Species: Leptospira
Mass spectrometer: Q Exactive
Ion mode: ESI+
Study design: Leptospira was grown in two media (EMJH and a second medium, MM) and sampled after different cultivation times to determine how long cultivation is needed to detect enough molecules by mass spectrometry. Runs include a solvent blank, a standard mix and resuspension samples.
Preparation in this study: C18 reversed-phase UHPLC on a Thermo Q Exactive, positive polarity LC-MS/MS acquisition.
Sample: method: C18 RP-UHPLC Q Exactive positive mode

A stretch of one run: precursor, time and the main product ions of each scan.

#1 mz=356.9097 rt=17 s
57.0704 (int. 23); 80.9480 (int. 78); 90.9767 (int. 999); 158.9644 (int. 22); 220.9347 (int. 619); 227.1284 (int. 39); 272.9777 (int. 22); 288.9224 (int. 193); 290.9866 (int. 24)

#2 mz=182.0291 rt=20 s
56.9427 (int. 21); 72.9374 (int. 82); 80.9451 (int. 22); 90.9477 (int. 48); 105.9631 (int. 57); 111.9685 (int. 28); 113.9637 (int. 713); 116.9662 (int. 117); 130.9819 (int. 165); 131.9743 (int. 287); 141.9587 (int. 133); 144.9976 (int. 131); 156.9976 (int. 79); 158.0171 (int. 50); 159.0133 (int. 999); 159.9693 (int. 156); 160.0139 (int. 54)

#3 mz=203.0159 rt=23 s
65.0125 (int. 41); 72.9179 (int. 42); 78.0720 (int. 42); 83.0215 (int. 63); 84.9598 (int. 999); 93.0748 (int. 46); 102.9697 (int. 145); 120.9808 (int. 64); 126.0553 (int. 75); 126.9553 (int. 105); 128.9507 (int. 496); 133.0754 (int. 42); 138.0547 (int. 84); 143.9968 (int. 276); 144.9656 (int. 63); 146.9615 (int. 348); 162.0073 (int. 552); 163.0026 (int. 183); 173.0061 (int. 69); 174.9853 (int. 90); 181.0117 (int. 70); 185.0043 (int. 78); 189.0007 (int. 719); 203.0169 (int. 454)

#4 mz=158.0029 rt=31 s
55.9349 (int. 182); 56.9653 (int. 41); 72.9374 (int. 25); 78.9972 (int. 67); 84.9598 (int. 22); 88.9686 (int. 39); 90.9476 (int. 38); 97.0077 (int. 376); 102.0912 (int. 27); 106.9920 (int. 420); 107.9504 (int. 29); 111.9684 (int. 28); 114.9716 (int. 31); 125.0026 (int. 999); 125.9611 (int. 52); 128.9508 (int. 197); 135.9454 (int. 94); 146.9614 (int. 141); 153.9559 (int. 75)

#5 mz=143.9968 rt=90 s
56.9653 (int. 64); 70.0129 (int. 61); 79.0181 (int. 386); 84.9598 (int. 999); 88.0232 (int. 201); 97.0077 (int. 36); 102.9703 (int. 224); 120.0236 (int. 113); 120.9808 (int. 92); 121.9661 (int. 34); 122.0192 (int. 216)

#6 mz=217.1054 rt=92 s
105.0335 (int. 603); 111.0443 (int. 33); 116.9297 (int. 22); 128.9507 (int. 134); 134.8867 (int. 35); 146.9612 (int. 46); 149.0126 (int. 32); 152.8960 (int. 30); 152.9737 (int. 28); 153.9363 (int. 36); 155.0700 (int. 96); 157.0266 (int. 24); 160.1194 (int. 24); 171.9866 (int. 37); 173.0806 (int. 53); 176.9326 (int. 55); 176.9716 (int. 238); 193.9470 (int. 101); 194.9435 (int. 999); 194.9821 (int. 124); 197.0123 (int. 153); 199.9963 (int. 34); 212.9545 (int. 44); 217.1050 (int. 913)

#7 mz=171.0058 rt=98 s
72.9375 (int. 21); 88.0393 (int. 27); 89.9400 (int. 23); 90.9033 (int. 107); 90.9478 (int. 21); 99.0033 (int. 85); 107.9508 (int. 34); 109.1012 (int. 29); 113.9638 (int. 21); 122.0193 (int. 530); 125.9611 (int. 46); 130.9665 (int. 78); 131.9299 (int. 123); 132.0037 (int. 216); 148.9772 (int. 177); 149.9405 (int. 353); 149.9608 (int. 23); 150.0143 (int. 999); 167.9513 (int. 24)

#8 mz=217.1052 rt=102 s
52.0757 (int. 21); 80.9480 (int. 67); 81.9912 (int. 24); 82.1133 (int. 27); 85.0652 (int. 24); 89.8996 (int. 24); 95.0492 (int. 30); 99.0450 (int. 31); 105.0336 (int. 639); 111.0440 (int. 40); 126.9647 (int. 25); 128.9506 (int. 127); 134.8869 (int. 35); 146.9615 (int. 61); 151.9376 (int. 33); 155.0703 (int. 122); 157.0266 (int. 30); 173.0807 (int. 71); 176.9333 (int. 26); 176.9721 (int. 325); 179.0012 (int. 35); 193.9473 (int. 49); 194.9436 (int. 766); 194.9825 (int. 47); 197.0121 (int. 251); 199.9972 (int. 41); 215.0231 (int. 40); 217.1049 (int. 999)

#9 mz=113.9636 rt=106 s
60.9582 (int. 27); 62.0242 (int. 28); 69.0702 (int. 22); 71.0294 (int. 999); 72.9374 (int. 392); 79.0544 (int. 23); 80.0345 (int. 237); 81.0145 (int. 40); 90.0196 (int. 38); 90.9477 (int. 160); 91.0573 (int. 21); 96.0811 (int. 34); 100.0242 (int. 43); 108.9584 (int. 39); 113.9640 (int. 48)

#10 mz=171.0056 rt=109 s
88.0393 (int. 22); 89.9400 (int. 24); 90.9032 (int. 84); 97.0076 (int. 20); 99.0032 (int. 89); 107.9505 (int. 29); 122.0192 (int. 523); 125.9611 (int. 27); 130.9665 (int. 68); 131.9297 (int. 100); 132.0036 (int. 210); 148.9771 (int. 129); 149.9405 (int. 284); 150.0143 (int. 999); 151.0182 (int. 21); 167.9510 (int. 21)

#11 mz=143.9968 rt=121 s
56.9653 (int. 118); 70.0128 (int. 160); 79.0180 (int. 999); 80.0160 (int. 21); 81.0145 (int. 23); 84.9598 (int. 499); 88.0232 (int. 488); 97.0077 (int. 28); 102.9702 (int. 104); 120.0236 (int. 77); 120.9808 (int. 45); 121.9661 (int. 77); 122.0192 (int. 210)

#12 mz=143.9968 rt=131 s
56.9653 (int. 112); 70.0129 (int. 167); 79.0180 (int. 999); 80.0160 (int. 21); 81.0144 (int. 26); 84.9598 (int. 302); 88.0232 (int. 482); 102.9702 (int. 66); 120.0236 (int. 47); 120.9808 (int. 28); 121.9661 (int. 72); 122.0192 (int. 150)

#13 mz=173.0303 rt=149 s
90.9033 (int. 59); 99.0034 (int. 84); 122.0194 (int. 550); 130.9665 (int. 41); 131.9300 (int. 82); 132.0037 (int. 197); 148.9773 (int. 88); 149.9406 (int. 193); 150.0144 (int. 999); 151.0177 (int. 24); 173.0302 (int. 26)

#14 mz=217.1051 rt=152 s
71.0857 (int. 22); 80.9478 (int. 105); 95.0492 (int. 27); 105.0336 (int. 643); 116.0016 (int. 38); 116.9971 (int. 40); 128.9509 (int. 170); 134.0123 (int. 52); 134.8863 (int. 126); 135.9445 (int. 35); 146.9611 (int. 31); 151.9371 (int. 32); 151.9790 (int. 56); 152.8972 (int. 53); 152.9735 (int. 66); 153.9756 (int. 65); 157.0257 (int. 48); 166.0307 (int. 32); 169.9895 (int. 33); 170.9839 (int. 42); 171.9858 (int. 51); 173.0816 (int. 44); 176.9719 (int. 474); 194.9432 (int. 166); 194.9828 (int. 140); 197.0120 (int. 207); 198.1847 (int. 31); 215.0228 (int. 61); 217.1048 (int. 999)

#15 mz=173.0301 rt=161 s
90.9032 (int. 49); 99.0033 (int. 86); 122.0192 (int. 545); 130.9667 (int. 25); 131.9299 (int. 67); 132.0036 (int. 203); 148.9772 (int. 81); 149.9405 (int. 174); 150.0143 (int. 999); 173.0306 (int. 25)

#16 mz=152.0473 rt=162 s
56.9653 (int. 65); 58.0655 (int. 45); 59.0733 (int. 73); 60.0448 (int. 39); 70.9420 (int. 42); 79.0180 (int. 215); 87.0042 (int. 123); 88.0044 (int. 144); 88.0232 (int. 999); 89.0019 (int. 36); 89.0596 (int. 41); 97.0094 (int. 74); 97.0285 (int. 345); 100.0240 (int. 36); 111.0199 (int. 34); 111.9686 (int. 93); 113.9636 (int. 44); 115.9639 (int. 44); 128.0192 (int. 100); 129.0204 (int. 53); 129.9789 (int. 52); 130.0169 (int. 35); 152.0471 (int. 240)

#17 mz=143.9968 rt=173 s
56.9653 (int. 106); 70.0129 (int. 178); 79.0181 (int. 999); 81.0144 (int. 26); 84.9598 (int. 81); 88.0232 (int. 432); 121.9662 (int. 71); 122.0192 (int. 67)

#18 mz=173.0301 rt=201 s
88.0394 (int. 30); 90.9031 (int. 73); 99.0032 (int. 88); 122.0192 (int. 532); 130.9667 (int. 28); 131.9295 (int. 82); 132.0035 (int. 233); 148.9771 (int. 65); 149.9404 (int. 219); 150.0142 (int. 999); 173.0299 (int. 32)

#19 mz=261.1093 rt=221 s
57.0776 (int. 50); 80.9479 (int. 117); 90.9766 (int. 999); 261.1078 (int. 723)

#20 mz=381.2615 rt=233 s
59.0495 (int. 148); 72.0044 (int. 37); 80.9481 (int. 287); 134.1635 (int. 33); 167.1352 (int. 44); 171.0628 (int. 236); 298.3234 (int. 42); 381.2617 (int. 999)

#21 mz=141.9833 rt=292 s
56.9653 (int. 85); 70.0129 (int. 147); 79.0181 (int. 999); 88.0232 (int. 567); 97.0285 (int. 29); 102.0340 (int. 24); 118.9675 (int. 23)

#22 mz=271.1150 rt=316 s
57.0704 (int. 56); 80.9478 (int. 121); 82.9451 (int. 64); 83.0857 (int. 58); 94.8686 (int. 49); 95.0857 (int. 61); 230.1404 (int. 68); 237.7505 (int. 55); 271.1151 (int. 999)

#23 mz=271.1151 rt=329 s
57.0705 (int. 67); 69.0702 (int. 59); 80.9483 (int. 71); 100.0336 (int. 46); 184.8897 (int. 93); 185.9503 (int. 45); 230.1404 (int. 98); 271.1155 (int. 999)

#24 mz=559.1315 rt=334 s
73.0470 (int. 17); 80.9481 (int. 15); 91.0574 (int. 50); 92.0567 (int. 7); 93.0542 (int. 21); 184.8886 (int. 5); 223.0634 (int. 6); 224.0642 (int. 15); 225.0435 (int. 8); 225.0619 (int. 33); 226.0427 (int. 5); 226.0626 (int. 15); 227.0399 (int. 16); 227.0608 (int. 6); 286.0083 (int. 7); 287.0067 (int. 20); 289.0036 (int. 6); 300.0635 (int. 5); 301.0580 (int. 20); 302.0580 (int. 13); 303.0555 (int. 8); 357.0697 (int. 24); 358.0690 (int. 29); 359.0678 (int. 32); 360.0666 (int. 17); 375.0991 (int. 7); 447.3483 (int. 8); 559.1317 (int. 999)

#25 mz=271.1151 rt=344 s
57.0705 (int. 52); 63.0956 (int. 35); 184.8749 (int. 45); 184.8891 (int. 345); 184.9045 (int. 50); 230.1395 (int. 50); 271.1155 (int. 999)

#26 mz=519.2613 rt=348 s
52.9383 (int. 40); 59.9266 (int. 47); 64.9779 (int. 90); 80.9482 (int. 299); 82.9448 (int. 93); 87.8762 (int. 58); 88.8951 (int. 49); 95.8570 (int. 52); 123.1169 (int. 126); 184.8895 (int. 61); 519.2603 (int. 999)
